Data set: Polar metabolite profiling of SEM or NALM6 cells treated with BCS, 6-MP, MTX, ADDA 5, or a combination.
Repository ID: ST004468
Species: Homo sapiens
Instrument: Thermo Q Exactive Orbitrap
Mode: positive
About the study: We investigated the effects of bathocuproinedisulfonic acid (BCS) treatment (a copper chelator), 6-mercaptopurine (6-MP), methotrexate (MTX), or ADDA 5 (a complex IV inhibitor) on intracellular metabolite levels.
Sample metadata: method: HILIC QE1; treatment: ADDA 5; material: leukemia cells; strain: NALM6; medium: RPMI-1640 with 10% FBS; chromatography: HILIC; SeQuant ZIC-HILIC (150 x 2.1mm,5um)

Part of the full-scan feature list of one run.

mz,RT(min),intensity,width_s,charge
444.031,11.14,1.7e5,13,-
618.072,11.14,1.3e5,8,-
452.245,11.14,7.1e4,29,-
537.190,11.14,6.1e4,57,-
260.185,11.14,5.8e4,31,-
445.382,11.14,5.7e4,52,-
142.122,11.14,5.6e4,49,-
211.002,11.14,5.5e4,20,-
421.334,11.14,5.3e4,38,-
500.123,11.14,5.3e4,10,-
380.092,11.14,5.0e4,21,-
437.091,11.14,4.0e4,47,-
176.081,11.14,3.8e4,41,-
259.087,11.14,3.6e4,23,-
103.086,11.14,3.1e4,11,-
590.088,11.17,7.9e4,15,-
388.048,11.17,3.4e4,10,-
84.064,11.19,3.5e4,20,-
124.112,11.22,3.9e4,20,-
150.018,11.22,3.7e4,62,-
198.185,11.22,3.6e4,13,-
286.097,11.25,3.3e4,15,-
124.093,11.28,3.1e5,29,-
178.071,11.28,8.4e4,64,-
267.118,11.28,4.3e4,16,-
170.081,11.28,4.2e4,23,-
156.102,11.28,4.1e4,15,-
314.195,11.28,4.0e4,10,-
202.143,11.28,3.2e4,13,-
305.141,11.30,7.1e4,60,-
330.336,11.30,5.3e4,93,-
374.362,11.30,5.0e4,39,-
278.120,11.30,4.5e4,80,-
182.090,11.30,4.3e4,49,-
140.070,11.30,2.9e4,15,-
709.790,11.33,1.6e5,11,-
245.077,11.33,1.5e5,11,-
828.087,11.33,1.2e5,11,-
454.096,11.33,6.8e4,13,-
507.259,11.33,6.4e4,80,-
485.219,11.33,5.8e4,31,-
279.070,11.33,5.5e4,52,-
117.113,11.33,5.3e4,24,-
387.165,11.33,4.8e4,23,-
255.100,11.33,4.3e4,11,-
173.201,11.33,3.8e4,47,-
145.068,11.33,3.4e4,20,-
179.081,11.33,3.3e4,13,-
119.085,11.36,1.8e5,16,-
249.071,11.36,1.7e5,13,-
224.055,11.36,5.2e4,13,-
141.029,11.36,4.6e4,75,-
98.096,11.36,3.9e4,57,-
112.039,11.38,3.3e5,39,-
709.934,11.38,1.8e5,13,-
617.947,11.38,1.4e5,20,-
620.071,11.38,1.1e5,15,-
199.107,11.38,8.4e4,77,-
115.039,11.38,7.8e4,28,-
706.224,11.38,7.1e4,26,-
663.451,11.38,6.6e4,28,-
189.196,11.38,6.4e4,49,-
142.938,11.38,5.8e4,13,-
706.368,11.38,5.6e4,8,-
337.030,11.38,5.5e4,11,-
502.242,11.38,5.2e4,44,-
302.243,11.38,5.1e4,56,-
595.243,11.38,5.1e4,11,-
114.110,11.38,5.0e4,44,-
125.107,11.38,4.8e4,23,-
313.117,11.38,4.7e4,59,-
258.109,11.38,4.3e4,25,-
205.060,11.38,3.4e4,11,-
518.256,11.41,4.2e5,47,-
144.065,11.41,4.1e5,51,-
126.055,11.41,3.3e5,31,-
163.079,11.41,3.1e5,44,-
710.077,11.41,2.4e5,10,-
263.087,11.41,2.1e5,15,-
613.125,11.41,1.7e5,18,1
176.103,11.41,1.6e5,80,-
722.508,11.41,1.5e5,18,-
206.083,11.41,1.4e5,38,-
410.373,11.41,1.1e5,38,-
284.060,11.41,1.1e5,46,-
522.251,11.41,8.6e4,18,-
680.478,11.41,8.5e4,85,-
143.154,11.41,7.4e4,49,-
261.993,11.41,6.6e4,10,-
312.125,11.41,6.5e4,42,-
370.273,11.41,6.3e4,28,-
259.021,11.41,6.0e4,7,-
546.047,11.41,5.9e4,13,-
359.058,11.41,5.8e4,51,-
97.991,11.41,4.4e4,16,-
231.061,11.41,4.2e4,15,-
193.143,11.41,4.2e4,29,-
475.082,11.41,4.1e4,15,-
254.120,11.41,4.0e4,77,-
431.384,11.41,4.0e4,13,-
